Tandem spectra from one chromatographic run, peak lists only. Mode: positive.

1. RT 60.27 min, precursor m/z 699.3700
LOW: m/z 340.061, 306.344, 680.876, 341.165, 307.356, 568.816, 679.952, 419.369, 209.254, 326.283, 530.714, 683.472
MID: m/z 342.064
HIGH: m/z 682.461, 323.374, 681.742, 325.385, 324.362

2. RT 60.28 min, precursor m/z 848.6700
LOW: m/z 830.812, 665.708, 790.704, 246.152, 662.977, 788.716, 812.958, 708.692, 831.765, 283.315, 661.807, 185.081
MID: m/z 184.051, 789.667, 663.868
HIGH: m/z 707.737

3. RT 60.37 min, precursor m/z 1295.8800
LOW: m/z 1018.648, 758.793, 1105.846
MID: m/z 605.442, 973.985, 856.235, 972.194, 776.488, 1033.405, 1133.156, 1277.422, 1163.907, 310.352, 965.440, 1093.931, 1275.536, 829.642, 1112.038, 861.733, 556.533, 905.903, 669.521, 788.843, 610.100, 766.710, 1092.045, 886.981, 1238.266, 1236.322, 859.769
HIGH: m/z 1093.051, 309.747, 1110.141, 1264.309, 1278.198, 1123.832

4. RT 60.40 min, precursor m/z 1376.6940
MID: m/z 1010.769, 1200.284, 1057.058, 680.125, 789.043, 1009.965, 991.192, 1316.924, 1335.059, 792.820, 793.876, 818.109, 783.444, 529.143, 797.968
HIGH: m/z 810.713, 911.807, 791.820, 1334.228, 771.707, 1344.033, 789.967, 713.459, 837.985, 1037.814, 1319.053, 827.719, 1316.126, 790.719, 1174.029, 753.043, 1345.111, 1011.904, 1265.413, 767.653

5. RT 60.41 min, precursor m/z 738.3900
LOW: m/z 400.375, 597.685, 575.602, 721.782, 665.665, 311.366, 184.060, 576.782, 482.453, 678.887, 719.740, 664.732, 340.381, 615.697, 679.700, 164.058, 640.725, 618.895, 682.642, 694.094, 637.932, 592.676, 729.989, 614.759, 676.902, 703.947, 637.211, 566.702, 186.134, 702.845
MID: m/z 720.758, 361.315, 558.645
HIGH: m/z 695.598, 378.315, 663.533

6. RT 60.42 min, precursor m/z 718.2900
LOW: m/z 341.326, 326.341, 365.347, 576.740, 364.330, 394.376, 478.470, 586.728, 404.419, 280.324, 184.829
MID: m/z 184.076, 340.350, 339.337, 393.357, 392.393, 380.338, 700.695
HIGH: m/z 378.364, 379.341, 577.652, 699.688

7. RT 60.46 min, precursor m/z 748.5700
LOW: m/z 605.660, 364.253, 186.020, 730.836, 624.663, 608.325, 385.267, 510.501, 730.208
MID: m/z 185.000, 606.716
HIGH: m/z 607.647, 184.051

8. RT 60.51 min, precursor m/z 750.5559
LOW: m/z 732.013, 649.917, 733.950, 365.427, 692.780, 606.711, 651.042, 656.625, 631.012, 662.790, 386.223, 479.564, 628.944, 510.454, 565.875, 275.280, 714.767, 590.853, 391.133, 186.218, 715.723, 625.809, 664.703
MID: m/z 663.625, 707.722, 608.670, 361.434, 184.120, 185.045, 626.771
HIGH: m/z 609.771, 364.309, 390.379, 732.748, 392.395, 607.702

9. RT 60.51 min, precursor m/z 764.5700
LOW: m/z 186.077, 124.999, 250.252, 280.263, 264.268
MID: m/z 185.076, 262.252
HIGH: m/z 184.073

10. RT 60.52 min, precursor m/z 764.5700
LOW: m/z 623.659, 378.410, 746.791, 586.820, 572.809, 525.561, 387.410, 721.561
MID: m/z 185.035, 262.256, 602.602, 579.662, 186.154
HIGH: m/z 184.051, 584.669

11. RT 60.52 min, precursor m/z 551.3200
LOW: m/z 383.140, 284.295
MID: m/z 551.328
HIGH: m/z 495.264, 439.203

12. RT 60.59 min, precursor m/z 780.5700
LOW: m/z 394.345, 762.707, 390.347, 388.345, 389.334, 640.419, 387.334, 721.607, 391.356, 761.878, 421.396, 364.343, 422.468, 184.062
MID: m/z 393.337, 392.352
HIGH: m/z 639.663

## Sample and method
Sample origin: Homo sapiens
Mass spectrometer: LTQ Orbitrap Velos
Time: 48 h
Method: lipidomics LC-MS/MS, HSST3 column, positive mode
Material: primary lung fibroblasts
Treatment: mock infection (control)
Data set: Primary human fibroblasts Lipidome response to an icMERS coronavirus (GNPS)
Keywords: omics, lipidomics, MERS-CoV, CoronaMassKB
